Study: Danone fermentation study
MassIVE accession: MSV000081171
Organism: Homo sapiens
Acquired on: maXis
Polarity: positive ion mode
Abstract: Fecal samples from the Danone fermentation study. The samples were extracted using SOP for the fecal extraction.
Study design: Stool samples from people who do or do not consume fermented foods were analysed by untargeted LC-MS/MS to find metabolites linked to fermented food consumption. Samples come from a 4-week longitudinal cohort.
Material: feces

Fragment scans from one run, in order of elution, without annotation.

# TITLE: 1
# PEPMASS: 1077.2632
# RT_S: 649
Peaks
- 87.047 (135),
- 99.081 (66),
- 157.126 (43),
- 200.127 (40),
- 235.163 (38),
- 320.965 (34),
- 341.197 (50),
- 561.375 (35),
- 589.389 (62),
- 679.463 (59),
- 733.484 (31),
- 737.505 (57),
- 860.571 (33),
- 862.353 (40),
- 969.663 (43),
- 1027.707 (56),
- 1053.244 (50),
- 1053.751 (45),
- 1068.884 (38),
- 1073.246 (111),
- 1073.739 (82),
- 1073.839 (37),
- 1074.267 (240),
- 1074.715 (130),
- 1074.767 (153),
- 1075.300 (49),
- 1075.728 (818),
- 1077.258 (1000)
$$$$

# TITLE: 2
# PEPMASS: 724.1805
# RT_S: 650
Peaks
- 87.044 (343),
- 99.079 (231),
- 101.095 (222),
- 117.092 (349),
- 175.135 (174),
- 200.122 (158),
- 244.158 (152),
- 247.825 (165),
- 267.178 (176),
- 371.237 (147),
- 389.251 (246),
- 447.293 (167),
- 467.311 (211),
- 496.332 (237),
- 505.348 (198),
- 561.365 (167),
- 563.378 (204),
- 685.436 (1000),
- 686.445 (470),
- 721.500 (194),
- 722.519 (204),
- 724.180 (664)
$$$$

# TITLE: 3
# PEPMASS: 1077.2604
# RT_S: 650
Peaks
- 87.046 (29),
- 117.089 (29),
- 118.100 (28),
- 203.132 (39),
- 233.171 (35),
- 320.224 (34),
- 417.229 (27),
- 445.955 (39),
- 533.342 (28),
- 585.381 (27),
- 725.506 (29),
- 803.214 (30),
- 804.498 (30),
- 1001.257 (46),
- 1024.698 (30),
- 1053.230 (41),
- 1056.693 (30),
- 1073.246 (39),
- 1073.736 (54),
- 1074.262 (165),
- 1074.723 (29),
- 1074.777 (72),
- 1074.887 (44),
- 1075.126 (35),
- 1075.274 (74),
- 1075.612 (43),
- 1075.717 (336),
- 1077.251 (1000)
$$$$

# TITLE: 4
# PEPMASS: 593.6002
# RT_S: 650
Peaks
- 90.975 (89),
- 142.941 (70),
- 200.121 (65),
- 202.986 (89),
- 282.283 (120),
- 299.306 (65),
- 309.298 (57),
- 309.334 (122),
- 310.269 (61),
- 310.312 (1000),
- 311.313 (488),
- 312.318 (68),
- 327.338 (253),
- 327.944 (74),
- 337.106 (126),
- 338.345 (63),
- 455.056 (63),
- 457.289 (59),
- 457.383 (61),
- 523.874 (78),
- 525.275 (63),
- 590.403 (102),
- 590.460 (94),
- 590.547 (105),
- 590.729 (113),
- 591.073 (118),
- 591.359 (146),
- 593.596 (601)
$$$$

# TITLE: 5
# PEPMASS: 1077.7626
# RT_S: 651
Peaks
- 100.083 (31),
- 175.134 (38),
- 203.124 (53),
- 215.153 (37),
- 227.012 (39),
- 298.957 (29),
- 319.223 (42),
- 488.315 (30),
- 563.377 (34),
- 744.170 (34),
- 795.232 (32),
- 853.585 (42),
- 880.940 (37),
- 969.652 (42),
- 989.676 (36),
- 1050.558 (40),
- 1053.210 (82),
- 1073.235 (63),
- 1073.756 (94),
- 1074.267 (235),
- 1074.666 (31),
- 1074.746 (109),
- 1074.799 (146),
- 1075.272 (82),
- 1075.624 (46),
- 1075.729 (482),
- 1076.242 (439),
- 1077.756 (1000)
$$$$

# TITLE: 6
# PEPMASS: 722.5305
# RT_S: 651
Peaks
- 117.091 (483),
- 175.132 (466),
- 186.125 (367),
- 233.177 (435),
- 244.166 (395),
- 247.827 (435),
- 248.162 (361),
- 273.190 (292),
- 286.859 (483),
- 305.875 (446),
- 306.204 (337),
- 325.217 (619),
- 409.272 (446),
- 438.289 (895),
- 447.289 (364),
- 467.316 (493),
- 505.332 (571),
- 603.403 (326),
- 621.408 (350),
- 622.411 (299),
- 685.437 (1000),
- 686.436 (412),
- 719.511 (395)
$$$$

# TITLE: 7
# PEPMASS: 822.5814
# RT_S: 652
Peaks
- 87.045 (123),
- 99.080 (92),
- 233.166 (60),
- 273.182 (44),
- 337.102 (72),
- 362.744 (41),
- 447.301 (41),
- 467.324 (62),
- 496.333 (62),
- 554.367 (54),
- 554.884 (51),
- 603.919 (48),
- 715.848 (40),
- 738.501 (49),
- 786.557 (44),
- 802.880 (122),
- 803.227 (49),
- 803.551 (80),
- 808.945 (56),
- 818.562 (44),
- 819.594 (67),
- 819.913 (80),
- 820.239 (223),
- 820.562 (448),
- 820.819 (53),
- 820.915 (166),
- 821.056 (104),
- 822.571 (1000)
$$$$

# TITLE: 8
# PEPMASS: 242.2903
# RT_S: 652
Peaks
- 85.099 (750),
- 90.974 (833),
- 106.947 (708),
- 107.966 (833),
- 159.080 (917),
- 175.031 (1000),
- 187.012 (792)
$$$$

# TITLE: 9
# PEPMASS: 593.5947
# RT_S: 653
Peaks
- 90.975 (29),
- 165.096 (33),
- 185.876 (40),
- 186.125 (34),
- 191.969 (29),
- 220.750 (29),
- 227.048 (29),
- 251.128 (35),
- 275.032 (43),
- 282.291 (34),
- 288.070 (34),
- 309.328 (303),
- 310.262 (34),
- 310.313 (1000),
- 310.377 (63),
- 311.313 (361),
- 312.313 (49),
- 327.336 (170),
- 328.346 (105),
- 331.656 (36),
- 337.108 (59),
- 367.151 (31),
- 400.906 (28),
- 527.228 (43),
- 590.035 (43),
- 590.735 (78),
- 591.389 (34),
- 593.600 (650)
$$$$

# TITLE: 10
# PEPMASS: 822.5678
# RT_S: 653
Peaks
- 87.042 (65),
- 117.092 (71),
- 203.129 (33),
- 226.947 (48),
- 257.165 (33),
- 351.228 (52),
- 438.288 (43),
- 467.816 (84),
- 504.315 (35),
- 563.392 (41),
- 615.598 (45),
- 685.477 (33),
- 686.445 (51),
- 738.502 (47),
- 777.553 (34),
- 786.803 (34),
- 802.890 (36),
- 803.886 (37),
- 814.535 (42),
- 818.609 (45),
- 818.889 (36),
- 819.888 (47),
- 820.245 (86),
- 820.578 (202),
- 820.794 (43),
- 820.910 (171),
- 821.046 (43),
- 822.569 (1000)
$$$$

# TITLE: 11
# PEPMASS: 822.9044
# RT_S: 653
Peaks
- 115.072 (43),
- 233.172 (67),
- 267.170 (48),
- 325.217 (39),
- 403.274 (46),
- 447.297 (46),
- 467.786 (42),
- 496.344 (57),
- 525.848 (41),
- 554.880 (48),
- 583.397 (57),
- 786.009 (40),
- 786.549 (62),
- 798.822 (56),
- 803.234 (48),
- 806.273 (45),
- 815.581 (58),
- 817.656 (50),
- 819.413 (47),
- 819.589 (40),
- 819.892 (69),
- 820.233 (154),
- 820.576 (418),
- 820.914 (260),
- 821.063 (101),
- 821.189 (40),
- 821.241 (120),
- 822.903 (1000)
$$$$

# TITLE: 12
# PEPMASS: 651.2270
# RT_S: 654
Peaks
- 189.066 (10),
- 264.261 (11),
- 273.190 (11),
- 307.700 (11),
- 337.103 (1000),
- 338.109 (140),
- 380.780 (15),
- 447.293 (13),
- 467.327 (11),
- 468.125 (10),
- 580.944 (10),
- 647.429 (27),
- 648.100 (31),
- 648.388 (18),
- 648.445 (75),
- 648.766 (17),
- 649.412 (21),
- 649.446 (16),
- 649.535 (16)
$$$$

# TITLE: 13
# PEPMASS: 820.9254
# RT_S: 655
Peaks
- 99.080 (542),
- 226.946 (426),
- 296.205 (323),
- 305.880 (510),
- 337.100 (387),
- 365.136 (407),
- 447.297 (426),
- 525.361 (394),
- 554.379 (439),
- 563.378 (458),
- 583.403 (368),
- 615.582 (613),
- 621.419 (400),
- 680.456 (310),
- 699.972 (310),
- 725.830 (355),
- 726.171 (897),
- 795.537 (394),
- 803.245 (723),
- 803.558 (626),
- 816.565 (355),
- 817.083 (394),
- 817.584 (381),
- 817.679 (439),
- 817.740 (503),
- 818.628 (349),
- 818.941 (503),
- 820.916 (1000)
$$$$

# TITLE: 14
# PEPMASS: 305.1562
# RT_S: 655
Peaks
- 90.976 (50),
- 91.053 (81),
- 173.014 (62),
- 233.112 (84),
- 238.950 (59),
- 259.044 (53),
- 303.152 (93),
- 303.195 (65),
- 305.154 (1000)
$$$$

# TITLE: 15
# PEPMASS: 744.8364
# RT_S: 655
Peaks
- 87.044 (323),
- 167.119 (108),
- 200.125 (198),
- 233.174 (164),
- 287.180 (113),
- 337.105 (125),
- 365.131 (110),
- 385.259 (128),
- 459.374 (125),
- 568.357 (110),
- 676.455 (110),
- 684.962 (119),
- 724.806 (159),
- 725.494 (717),
- 725.828 (972),
- 726.121 (181),
- 726.169 (592),
- 726.342 (102),
- 726.504 (292),
- 739.188 (105),
- 741.183 (102),
- 741.512 (161),
- 742.003 (164),
- 742.328 (119),
- 742.523 (484),
- 742.856 (467),
- 743.169 (354),
- 744.837 (1000)
$$$$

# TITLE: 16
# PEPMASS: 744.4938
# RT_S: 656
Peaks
- 87.046 (182),
- 101.098 (36),
- 117.086 (39),
- 157.125 (50),
- 226.947 (36),
- 257.161 (67),
- 316.210 (50),
- 337.095 (36),
- 345.229 (38),
- 487.330 (44),
- 615.572 (37),
- 625.408 (44),
- 676.337 (39),
- 725.165 (44),
- 725.500 (365),
- 725.835 (193),
- 726.174 (252),
- 726.506 (130),
- 729.152 (37),
- 738.902 (37),
- 740.609 (54),
- 740.855 (69),
- 741.204 (50),
- 741.499 (38),
- 742.510 (220),
- 742.846 (302),
- 742.966 (42),
- 744.499 (1000)
$$$$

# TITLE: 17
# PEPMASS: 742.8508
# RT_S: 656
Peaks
- 82.035 (330),
- 87.044 (714),
- 99.079 (491),
- 117.091 (526),
- 175.136 (384),
- 203.128 (812),
- 224.958 (348),
- 287.690 (402),
- 337.106 (464),
- 452.796 (348),
- 459.014 (330),
- 615.572 (428),
- 661.457 (553),
- 676.527 (339),
- 725.519 (1000),
- 725.602 (330),
- 725.819 (402),
- 726.170 (553),
- 739.268 (526),
- 739.606 (562),
- 740.589 (526),
- 740.619 (544),
- 740.849 (598),
- 741.195 (437),
- 742.853 (607)
$$$$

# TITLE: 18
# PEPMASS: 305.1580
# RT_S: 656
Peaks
- 90.976 (59),
- 91.056 (172),
- 113.061 (49),
- 145.071 (62),
- 212.230 (164),
- 213.247 (113),
- 222.132 (46),
- 303.097 (79),
- 303.146 (92),
- 305.157 (1000)
$$$$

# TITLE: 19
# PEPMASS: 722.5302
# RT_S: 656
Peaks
- 87.043 (445),
- 99.081 (962),
- 101.094 (458),
- 117.090 (924),
- 186.125 (864),
- 215.143 (546),
- 233.175 (941),
- 244.169 (572),
- 267.181 (886),
- 273.187 (521),
- 302.214 (542),
- 305.871 (788),
- 351.225 (669),
- 389.255 (784),
- 409.269 (801),
- 409.770 (475),
- 438.290 (843),
- 438.793 (674),
- 447.294 (517),
- 467.318 (657),
- 467.805 (513),
- 525.350 (551),
- 563.383 (631),
- 583.387 (784),
- 621.420 (746),
- 679.456 (1000),
- 685.440 (954),
- 719.508 (424)
$$$$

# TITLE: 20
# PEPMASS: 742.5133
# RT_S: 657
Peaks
- 81.031 (375),
- 87.044 (533),
- 117.091 (271),
- 166.134 (171),
- 203.129 (204),
- 277.175 (188),
- 305.866 (175),
- 313.196 (200),
- 337.087 (188),
- 365.140 (217),
- 466.306 (179),
- 475.293 (171),
- 725.499 (179),
- 725.833 (325),
- 729.149 (175),
- 737.520 (262),
- 739.267 (179),
- 739.494 (238),
- 739.593 (612),
- 739.699 (175),
- 740.609 (354),
- 740.795 (292),
- 740.854 (288),
- 742.522 (1000)
$$$$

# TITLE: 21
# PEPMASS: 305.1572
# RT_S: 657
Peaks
- 80.047 (39),
- 91.053 (115),
- 180.808 (51),
- 236.934 (35),
- 256.931 (44),
- 303.155 (108),
- 303.302 (30),
- 305.159 (1000)
$$$$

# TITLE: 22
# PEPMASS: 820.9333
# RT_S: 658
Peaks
- 87.046 (920),
- 115.073 (580),
- 117.090 (580),
- 213.108 (455),
- 226.957 (637),
- 244.164 (682),
- 306.202 (1000),
- 313.202 (761),
- 348.917 (455),
- 363.903 (853),
- 438.290 (955),
- 438.790 (568),
- 496.832 (534),
- 505.334 (761),
- 506.346 (477),
- 553.844 (511),
- 612.424 (739),
- 670.457 (466),
- 679.458 (614),
- 795.542 (716),
- 803.234 (568),
- 803.564 (466),
- 816.886 (580),
- 819.261 (739),
- 819.341 (761)
$$$$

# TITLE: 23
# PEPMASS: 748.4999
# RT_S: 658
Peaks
- 81.031 (98),
- 87.045 (96),
- 99.083 (103),
- 101.079 (74),
- 178.121 (74),
- 337.106 (186),
- 338.120 (112),
- 365.146 (75),
- 393.207 (77),
- 615.584 (70),
- 677.630 (74),
- 725.505 (334),
- 725.837 (434),
- 726.051 (84),
- 726.168 (483),
- 726.501 (306),
- 726.842 (219),
- 744.501 (723),
- 744.833 (1000),
- 744.984 (72),
- 745.167 (839),
- 745.416 (96),
- 745.500 (406),
- 745.620 (102),
- 745.771 (77),
- 745.848 (126),
- 746.606 (96),
- 748.493 (130)
$$$$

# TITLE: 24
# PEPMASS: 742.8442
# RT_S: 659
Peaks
- 87.042 (322),
- 200.121 (356),
- 226.953 (136),
- 229.145 (300),
- 233.183 (142),
- 247.155 (155),
- 258.165 (177),
- 272.186 (164),
- 318.228 (136),
- 352.263 (170),
- 463.362 (152),
- 591.388 (164),
- 720.502 (136),
- 725.490 (272),
- 725.826 (177),
- 726.171 (161),
- 739.010 (136),
- 739.451 (136),
- 739.506 (170),
- 739.597 (276),
- 740.182 (136),
- 740.584 (297),
- 741.198 (300),
- 742.842 (1000)
$$$$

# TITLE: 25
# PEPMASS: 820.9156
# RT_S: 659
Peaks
- 99.081 (511),
- 117.092 (785),
- 215.145 (473),
- 226.949 (360),
- 337.242 (430),
- 365.143 (258),
- 371.247 (387),
- 389.253 (511),
- 421.968 (301),
- 438.294 (307),
- 447.295 (269),
- 467.313 (296),
- 496.329 (436),
- 498.893 (296),
- 503.314 (274),
- 554.383 (344),
- 679.460 (382),
- 737.506 (307),
- 738.516 (247),
- 785.506 (242),
- 786.008 (226),
- 795.533 (242),
- 816.570 (242),
- 817.201 (285),
- 818.580 (505),
- 818.959 (473),
- 819.259 (414),
- 820.905 (1000)
$$$$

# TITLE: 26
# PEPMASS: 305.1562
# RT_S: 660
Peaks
- 90.976 (29),
- 91.003 (19),
- 91.054 (29),
- 110.097 (22),
- 113.058 (40),
- 158.964 (26),
- 182.058 (31),
- 212.240 (57),
- 282.258 (19),
- 286.970 (19),
- 303.136 (28),
- 305.158 (1000)
$$$$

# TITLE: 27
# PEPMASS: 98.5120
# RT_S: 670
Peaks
- 78.000 (94),
- 80.971 (34),
- 84.958 (37),
- 87.004 (1000),
- 88.000 (56),
- 88.952 (69),
- 89.000 (34),
- 90.949 (158),
- 95.013 (91),
- 96.010 (695),
- 96.052 (34),
- 96.991 (27),
- 97.008 (174)
$$$$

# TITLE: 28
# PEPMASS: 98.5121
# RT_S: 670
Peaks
- 77.999 (70),
- 80.974 (55),
- 87.004 (1000),
- 87.090 (19),
- 87.979 (40),
- 88.005 (77),
- 88.954 (42),
- 90.947 (148),
- 93.980 (32),
- 95.012 (23),
- 96.008 (437),
- 97.010 (242)
$$$$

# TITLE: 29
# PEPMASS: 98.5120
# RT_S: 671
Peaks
- 74.953 (29),
- 80.970 (29),
- 86.006 (165),
- 86.885 (63),
- 87.004 (1000),
- 87.108 (38),
- 88.002 (138),
- 90.947 (67),
- 95.005 (35),
- 95.978 (44),
- 96.009 (940),
- 97.009 (239)
$$$$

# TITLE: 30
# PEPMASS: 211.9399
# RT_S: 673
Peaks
- 89.055 (174),
- 90.904 (101),
- 105.034 (653),
- 106.038 (167),
- 110.044 (59),
- 116.001 (90),
- 137.063 (146),
- 149.059 (1000),
- 160.981 (80),
- 170.913 (274),
- 179.000 (66),
- 180.907 (139),
- 183.914 (76),
- 187.928 (59),
- 188.926 (472),
- 189.955 (90),
- 193.123 (90),
- 193.930 (424),
- 196.942 (80),
- 204.919 (62),
- 205.924 (66),
- 206.942 (73),
- 208.974 (73),
- 209.933 (73),
- 211.940 (649)
$$$$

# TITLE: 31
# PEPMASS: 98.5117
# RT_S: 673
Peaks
- 77.993 (32),
- 80.974 (31),
- 86.008 (36),
- 87.005 (1000),
- 90.946 (25),
- 95.913 (24),
- 96.009 (769),
- 97.006 (128)
$$$$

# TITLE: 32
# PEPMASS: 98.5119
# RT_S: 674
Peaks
- 80.975 (47),
- 86.005 (83),
- 87.004 (976),
- 90.948 (111),
- 95.009 (58),
- 96.009 (1000),
- 97.011 (143)
$$$$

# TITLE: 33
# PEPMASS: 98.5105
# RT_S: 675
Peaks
- 76.933 (39),
- 77.994 (89),
- 84.949 (43),
- 87.004 (1000),
- 87.049 (67),
- 88.002 (67),
- 88.026 (87),
- 88.945 (48),
- 90.946 (43),
- 95.931 (70),
- 95.980 (67),
- 96.009 (858),
- 97.010 (325)
$$$$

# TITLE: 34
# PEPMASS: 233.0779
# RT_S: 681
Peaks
- 105.034 (201),
- 118.919 (58),
- 170.913 (106),
- 171.935 (87),
- 175.993 (53),
- 179.004 (50),
- 179.045 (111),
- 187.929 (66),
- 188.926 (135),
- 191.937 (63),
- 193.934 (108),
- 197.011 (116),
- 202.909 (71),
- 209.050 (74),
- 209.968 (53),
- 210.937 (77),
- 211.940 (554),
- 215.018 (63),
- 215.916 (61),
- 215.961 (124),
- 217.104 (58),
- 218.073 (179),
- 221.077 (100),
- 227.965 (55),
- 228.954 (116),
- 229.952 (66),
- 230.902 (55),
- 233.074 (1000)
$$$$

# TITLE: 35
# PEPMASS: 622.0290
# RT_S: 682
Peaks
- 105.034 (67),
- 149.059 (76),
- 198.887 (90),
- 212.918 (70),
- 245.937 (73),
- 265.948 (99),
- 266.989 (84),
- 284.868 (81),
- 288.932 (87),
- 347.975 (73),
- 352.852 (78),
- 364.684 (64),
- 366.739 (76),
- 391.952 (67),
- 393.959 (125),
- 417.712 (64),
- 430.380 (110),
- 469.264 (81),
- 539.945 (87),
- 554.542 (84),
- 556.766 (96),
- 562.968 (64),
- 568.423 (76),
- 576.369 (67),
- 581.651 (64),
- 596.708 (116),
- 598.803 (67),
- 622.028 (1000)
$$$$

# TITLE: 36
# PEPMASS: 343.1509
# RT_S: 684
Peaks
- 91.047 (24),
- 105.010 (26),
- 105.034 (353),
- 106.046 (37),
- 143.097 (36),
- 145.065 (24),
- 149.066 (31),
- 154.944 (28),
- 157.977 (37),
- 163.075 (1000),
- 164.076 (126),
- 199.855 (24),
- 202.909 (24),
- 210.029 (30),
- 212.977 (43),
- 224.144 (34),
- 231.965 (41),
- 256.915 (26),
- 278.855 (28),
- 285.861 (30),
- 294.354 (43),
- 300.882 (53),
- 306.898 (37),
- 308.852 (26),
- 313.075 (28),
- 318.843 (27),
- 318.890 (44),
- 325.036 (28)
$$$$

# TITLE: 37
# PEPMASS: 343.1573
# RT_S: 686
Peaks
- 97.064 (18),
- 98.982 (21),
- 105.033 (187),
- 106.035 (34),
- 149.060 (40),
- 163.075 (1000),
- 164.085 (157),
- 165.079 (46),
- 169.046 (20),
- 183.104 (21),
- 192.959 (26),
- 206.924 (18),
- 211.095 (18),
- 233.821 (22),
- 237.986 (33),
- 238.935 (27),
- 249.872 (26),
- 261.022 (21),
- 262.813 (28),
- 266.886 (21),
- 273.850 (26),
- 277.880 (28),
- 287.902 (20),
- 300.883 (29),
- 318.862 (37),
- 319.890 (28),
- 331.344 (21),
- 335.872 (27)
$$$$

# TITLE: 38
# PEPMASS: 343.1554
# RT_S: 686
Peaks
- 77.039 (45),
- 105.032 (440),
- 106.033 (51),
- 106.857 (27),
- 113.962 (24),
- 135.043 (52),
- 149.058 (28),
- 163.027 (24),
- 163.074 (1000),
- 164.079 (229),
- 217.928 (25),
- 220.919 (24),
- 226.862 (27),
- 236.833 (45),
- 244.954 (31),
- 259.866 (28),
- 263.892 (26),
- 268.914 (29),
- 281.815 (29),
- 295.856 (36),
- 299.370 (71),
- 310.372 (30),
- 319.888 (39),
- 321.854 (29),
- 323.010 (36),
- 324.846 (36),
- 328.838 (30),
- 332.898 (36)
$$$$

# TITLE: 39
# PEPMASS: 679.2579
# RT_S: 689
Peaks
- 105.032 (36),
- 163.063 (33),
- 330.858 (45),
- 337.104 (288),
- 338.103 (84),
- 339.116 (57),
- 365.088 (25),
- 365.133 (1000),
- 366.133 (108),
- 392.808 (23),
- 438.799 (29),
- 458.950 (28),
- 482.878 (25),
- 509.772 (27),
- 524.675 (23),
- 554.691 (24),
- 556.890 (23),
- 560.702 (23),
- 561.715 (25),
- 562.721 (23),
- 563.787 (28),
- 609.232 (41),
- 609.310 (32),
- 638.757 (34),
- 638.944 (28),
- 661.296 (29),
- 661.508 (36),
- 666.139 (31)
$$$$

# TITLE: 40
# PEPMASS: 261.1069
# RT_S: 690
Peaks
- 96.057 (569),
- 125.058 (742),
- 155.974 (483),
- 183.137 (431),
- 188.929 (362),
- 214.926 (535),
- 235.937 (448),
- 236.920 (293),
- 237.008 (276),
- 238.917 (690),
- 239.001 (310),
- 239.993 (310),
- 249.049 (414),
- 256.938 (1000)
$$$$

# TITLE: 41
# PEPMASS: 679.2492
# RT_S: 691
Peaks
- 163.072 (49),
- 237.951 (86),
- 240.071 (54),
- 243.098 (51),
- 244.954 (58),
- 337.105 (319),
- 338.115 (86),
- 365.078 (63),
- 365.137 (1000),
- 366.136 (193),
- 367.160 (49),
- 376.775 (70),
- 384.737 (54),
- 419.788 (44),
- 425.206 (51),
- 428.791 (72),
- 451.038 (54),
- 479.730 (44),
- 506.369 (58),
- 506.750 (54),
- 590.207 (51),
- 597.683 (56),
- 608.921 (68),
- 615.686 (44),
- 617.444 (44),
- 623.874 (72),
- 630.325 (65),
- 630.675 (51)
$$$$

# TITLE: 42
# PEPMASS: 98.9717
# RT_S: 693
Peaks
- 77.998 (141),
- 80.973 (150),
- 87.004 (1000),
- 88.004 (225),
- 96.009 (432),
- 96.128 (79),
- 97.008 (110)
$$$$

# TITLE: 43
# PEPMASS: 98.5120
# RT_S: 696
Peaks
- 79.019 (115),
- 86.007 (115),
- 87.005 (1000),
- 90.948 (94),
- 96.010 (838),
- 97.008 (291)
$$$$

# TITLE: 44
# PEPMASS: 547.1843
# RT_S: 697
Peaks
- 79.004 (104),
- 105.029 (71),
- 115.958 (227),
- 133.969 (140),
- 151.982 (71),
- 215.132 (75),
- 233.076 (179),
- 234.081 (88),
- 261.116 (91),
- 330.883 (101),
- 337.103 (1000),
- 338.101 (282),
- 338.125 (201),
- 339.107 (101),
- 342.907 (84),
- 364.270 (94),
- 378.808 (88),
- 410.868 (75),
- 451.049 (75),
- 480.887 (97),
- 493.846 (130),
- 495.757 (104),
- 504.993 (81),
- 505.822 (75),
- 516.832 (114),
- 526.987 (143),
- 527.487 (97),
- 528.784 (146)
$$$$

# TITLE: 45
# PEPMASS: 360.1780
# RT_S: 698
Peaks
- 105.033 (117),
- 163.076 (1000),
- 164.040 (37),
- 164.077 (210),
- 165.077 (20),
- 174.015 (30),
- 191.102 (28),
- 208.059 (22),
- 231.000 (30),
- 234.906 (36),
- 262.889 (30),
- 264.896 (23),
- 281.896 (18),
- 282.119 (39),
- 285.863 (47),
- 295.882 (29),
- 314.870 (55),
- 316.904 (33),
- 332.855 (22),
- 336.912 (20),
- 338.852 (59),
- 356.954 (33)
$$$$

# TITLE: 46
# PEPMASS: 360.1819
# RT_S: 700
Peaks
- 101.072 (24),
- 105.033 (156),
- 117.071 (27),
- 163.051 (62),
- 163.076 (1000),
- 164.079 (141),
- 222.070 (22),
- 231.862 (24),
- 251.888 (40),
- 262.885 (90),
- 267.889 (65),
- 267.969 (44),
- 277.860 (37),
- 279.854 (22),
- 281.036 (35),
- 282.895 (37),
- 285.892 (54),
- 296.863 (54),
- 314.873 (59),
- 327.844 (28),
- 330.895 (27),
- 333.981 (27),
- 337.145 (22),
- 337.399 (22),
- 337.801 (44),
- 338.357 (46),
- 338.821 (31),
- 342.153 (31)
$$$$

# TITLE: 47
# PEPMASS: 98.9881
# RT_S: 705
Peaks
- 87.004 (305),
- 96.007 (114),
- 98.984 (1000)
$$$$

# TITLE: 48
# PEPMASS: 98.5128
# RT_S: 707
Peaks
- 80.974 (218),
- 81.032 (327),
- 87.004 (727),
- 96.010 (1000),
- 97.007 (182)
$$$$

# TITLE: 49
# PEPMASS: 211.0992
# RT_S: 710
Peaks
- 77.036 (22),
- 89.057 (31),
- 95.049 (38),
- 105.032 (409),
- 125.986 (26),
- 133.101 (24),
- 148.997 (21),
- 149.027 (41),
- 149.060 (1000),
- 150.062 (92),
- 151.065 (23),
- 170.918 (29),
- 172.953 (33),
- 180.912 (45),
- 186.960 (20),
- 188.922 (27),
- 191.069 (31),
- 193.127 (42),
- 193.929 (41),
- 208.942 (33)
$$$$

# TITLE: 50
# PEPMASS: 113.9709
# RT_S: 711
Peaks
- 85.066 (75),
- 90.946 (1000),
- 100.007 (105),
- 100.944 (131),
- 108.922 (82),
- 108.955 (292),
- 110.053 (79)
$$$$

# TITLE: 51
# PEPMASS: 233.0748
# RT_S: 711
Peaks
- 77.038 (13),
- 105.033 (137),
- 154.944 (18),
- 173.127 (12),
- 176.985 (17),
- 189.944 (16),
- 191.103 (15),
- 193.922 (17),
- 197.010 (22),
- 199.928 (20),
- 201.053 (20),
- 208.991 (13),
- 209.059 (33),
- 209.122 (13),
- 209.947 (16),
- 211.935 (15),
- 212.945 (15),
- 212.986 (19),
- 215.009 (24),
- 215.142 (15),
- 216.037 (18),
- 233.078 (1000)
$$$$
